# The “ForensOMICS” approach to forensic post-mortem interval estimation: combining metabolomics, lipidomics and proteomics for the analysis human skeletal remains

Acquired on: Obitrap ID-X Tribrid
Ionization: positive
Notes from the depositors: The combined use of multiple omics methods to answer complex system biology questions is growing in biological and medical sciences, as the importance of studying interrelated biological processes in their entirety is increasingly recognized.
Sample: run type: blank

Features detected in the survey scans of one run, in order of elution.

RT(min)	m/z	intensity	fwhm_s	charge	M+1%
10.64	866.598	2.3e5	2	-	-
10.65	622.440	3.4e5	4	-	-
10.65	598.086	2.6e5	8	-	-
10.65	470.853	2.2e5	10	-	-
10.65	504.702	2.0e5	3	-	-
10.67	577.538	1.7e5	23	-	-
10.67	627.102	2.2e5	2	-	-
10.68	608.098	1.8e5	4	-	-
10.69	517.371	1.9e5	1	-	-
10.69	531.387	1.8e5	2	-	-
10.69	487.361	2.2e5	3	-	-
10.72	844.586	2.7e5	9	-	-
10.72	583.745	1.8e5	2	-	-
10.72	580.931	1.7e5	6	-	-
10.73	727.527	1.8e5	3	-	-
10.73	924.140	3.2e5	13	-	-
10.73	597.751	2.8e5	6	-	-
10.74	568.401	4.8e5	6	-	-
10.74	492.866	2.3e5	1	-	-
10.78	504.368	2.3e5	1	-	-
10.79	637.115	2.7e5	3	-	-
10.79	441.298	2.0e5	55	-	-
10.79	463.343	1.7e5	9	-	-
10.80	539.719	1.8e5	8	-	-
10.82	1156.343	3.9e5	4	-	-
10.84	1157.344	5.2e5	4	-	-
10.84	1159.344	3.6e5	4	1	65
10.84	1134.311	2.8e5	4	-	-
10.84	509.699	3.2e5	4	-	-
10.84	641.777	2.4e5	1	-	-
10.84	550.921	1.8e5	5	-	-
10.84	504.368	2.5e5	1	-	-
10.85	1158.344	4.7e5	4	-	-
10.89	569.069	2.4e5	11	-	-
10.91	740.676	2.9e5	5	1	46
10.91	712.645	1.7e5	5	1	63
10.93	680.807	2.3e5	3	-	-
10.94	550.921	1.8e5	2	-	-
10.96	568.735	4.3e5	1	-	-
10.99	564.072	2.1e5	3	-	-
11.00	495.024	1.9e5	1	-	-
11.00	750.639	2.4e5	4	1	53
11.01	778.670	2.9e5	4	1	56
11.01	835.619	1.9e5	2	-	-
11.01	598.419	2.1e5	4	-	-
11.01	602.944	1.8e5	3	-	-
11.03	881.117	1.8e5	3	-	-
11.03	608.098	1.9e5	4	-	-
11.10	1230.363	4.3e5	4	-	-
11.10	583.745	1.9e5	2	-	-
11.11	1231.364	3.7e5	4	1	97
11.11	1208.330	3.0e5	4	1	39
11.11	514.377	2.2e5	1	-	-
11.16	504.702	2.2e5	3	-	-
11.17	583.744	2.0e5	3	-	-
11.18	805.572	1.7e5	4	-	-
11.18	887.609	2.8e5	9	-	-
11.18	506.393	2.1e5	3	-	-
11.20	593.088	3.5e5	3	-	-
11.20	539.719	2.5e5	1	-	-
11.20	485.356	1.9e5	3	-	-
11.22	681.141	1.8e5	6	-	-
11.24	598.419	3.4e5	2	-	-
11.24	835.619	2.9e5	8	-	-
11.24	713.010	2.5e5	8	-	-
11.24	510.366	2.0e5	3	-	-
11.24	911.664	2.0e5	3	-	-
11.24	1169.853	3.0e5	5	-	-
11.24	576.535	2.5e5	1	-	-
11.24	549.507	2.0e5	4	-	-
11.25	554.463	3.2e5	3	-	-
11.25	680.807	2.2e5	6	-	-
11.25	622.440	3.6e5	3	-	-
11.25	480.390	2.6e5	3	-	-
11.25	968.166	2.3e5	6	-	-
11.25	642.112	2.1e5	3	-	-
11.25	622.773	1.8e5	7	-	-
11.25	378.331	1.7e5	5	-	-
11.26	563.738	3.5e5	2	-	-
11.26	866.599	2.7e5	1	-	-
11.28	837.091	2.8e5	2	-	-
11.28	656.455	2.5e5	5	-	-
11.28	967.664	1.9e5	3	-	-
11.28	1185.847	1.8e5	8	-	-
11.29	443.336	2.4e5	9	-	-
11.29	804.605	2.5e5	8	-	-
11.29	598.489	1.7e5	3	-	-
11.30	583.410	2.9e5	11	-	-
11.32	771.553	1.7e5	5	-	-
11.35	636.446	4.3e5	1	-	-
11.35	578.414	4.4e5	3	-	-
11.35	509.699	3.7e5	1	-	-
11.35	865.596	3.6e5	12	-	-
11.35	922.667	3.2e5	3	-	-
11.35	597.751	3.1e5	3	-	-
11.35	572.463	2.7e5	5	-	-
11.35	665.797	2.6e5	2	-	-
11.35	651.790	2.4e5	3	-	-
11.35	777.577	2.3e5	10	-	-
11.35	859.103	2.1e5	1	-	-
11.35	578.748	2.1e5	1	-	-
11.35	429.319	2.1e5	4	-	-
11.35	542.426	2.0e5	1	-	-
11.35	1185.848	2.0e5	2	-	-
11.35	514.376	1.8e5	2	-	-
11.35	888.612	1.8e5	2	-	-
11.35	989.677	1.7e5	5	-	-
11.35	709.822	1.7e5	1	-	-
11.35	525.043	1.7e5	2	-	-
11.41	519.377	3.1e5	4	-	-
11.41	504.368	2.2e5	5	-	-
11.41	463.343	2.1e5	2	-	-
11.41	909.622	1.8e5	4	-	-
11.41	768.707	4.2e5	5	-	-
11.41	651.122	2.9e5	4	-	-
11.41	594.947	2.8e5	1	-	-
11.41	1053.769	2.6e5	3	-	-
11.41	576.535	2.5e5	2	-	-
11.41	511.440	2.4e5	4	-	-
11.41	613.095	1.9e5	6	-	-
11.41	910.662	1.9e5	9	-	-
11.41	602.944	1.8e5	1	-	-
11.41	691.498	1.8e5	2	-	-
11.41	740.677	1.8e5	4	-	-
11.42	608.098	1.7e5	7	-	-
11.45	1064.801	2.1e5	2	2	80
11.45	443.336	3.0e5	1	-	-
11.45	924.640	2.7e5	1	-	-
11.47	705.583	1.8e5	18	-	-
11.49	514.393	1.9e5	8	-	-
11.49	510.033	2.8e5	3	-	-
11.51	946.154	2.5e5	2	-	-
11.51	1228.871	2.2e5	1	-	-
11.52	665.797	2.0e5	3	-	-
11.54	534.388	2.8e5	2	3	54
11.57	554.463	3.0e5	5	-	-
11.57	531.387	2.0e5	3	-	-
11.57	801.062	1.9e5	6	-	-
11.59	704.543	2.2e5	5	-	-
11.62	782.723	2.0e5	1	-	-
11.62	922.667	2.7e5	3	-	-
11.62	695.148	2.2e5	1	-	-
11.65	487.361	2.5e5	1	-	-
11.65	769.711	2.0e5	9	-	-
11.65	945.651	2.6e5	2	-	-
11.65	569.070	2.2e5	2	-	-
11.65	656.454	1.9e5	1	-	-
11.65	627.102	1.8e5	6	-	-
11.65	504.702	1.7e5	3	-	-
11.67	640.536	4.1e5	3	-	-
11.67	492.364	3.5e5	1	2	46
11.67	470.351	3.5e5	10	-	-
11.67	534.388	3.5e5	3	-	-
11.67	554.393	3.4e5	1	-	-
11.67	746.526	3.0e5	1	-	-
11.67	520.333	2.8e5	3	-	-
11.67	580.931	2.1e5	3	-	-
11.67	931.635	2.0e5	3	-	-
11.67	514.376	2.0e5	7	-	-
11.67	771.553	1.8e5	4	-	-
11.67	727.527	1.8e5	3	-	-
11.67	752.516	1.8e5	9	-	-
11.67	400.307	1.8e5	2	-	-
11.68	473.345	1.8e5	1	-	-
11.71	695.481	1.7e5	3	-	-
11.75	525.044	1.9e5	1	-	-
11.76	656.455	1.7e5	6	3	65
11.77	470.351	3.3e5	4	-	-
11.77	729.662	4.2e5	22	-	-
11.77	616.960	3.5e5	11	-	-
11.77	651.456	2.9e5	2	-	-
11.77	616.490	2.7e5	2	-	-
11.77	487.361	2.6e5	6	-	-
11.77	777.577	2.5e5	3	-	-
11.77	1053.770	2.3e5	2	-	-
11.77	773.618	2.2e5	10	-	-
11.77	572.934	2.1e5	4	-	-
11.77	1141.822	2.1e5	5	-	-
11.77	576.535	1.9e5	4	-	-
11.78	583.410	3.0e5	6	-	-
11.78	749.540	2.2e5	1	-	-
11.78	641.778	2.0e5	11	-	-
11.78	989.677	1.7e5	9	-	-
11.78	1139.320	1.8e5	2	-	-
11.78	461.364	1.8e5	4	-	-
11.79	646.501	2.0e5	2	-	-
11.79	1138.820	1.8e5	3	-	-
11.82	821.604	1.7e5	2	-	-
11.82	735.023	2.7e5	9	-	-
11.85	429.319	1.8e5	10	-	-
11.85	968.166	2.3e5	2	-	-
11.87	612.761	2.6e5	2	-	-
11.90	504.702	1.9e5	3	-	-
11.93	820.739	1.9e5	6	-	-
11.96	932.138	1.7e5	4	-	-
11.98	705.514	1.9e5	11	-	-
11.99	554.059	4.8e5	1	-	-
11.99	510.437	4.8e5	2	1	42
11.99	837.091	3.2e5	1	-	-
11.99	554.463	2.6e5	1	-	-
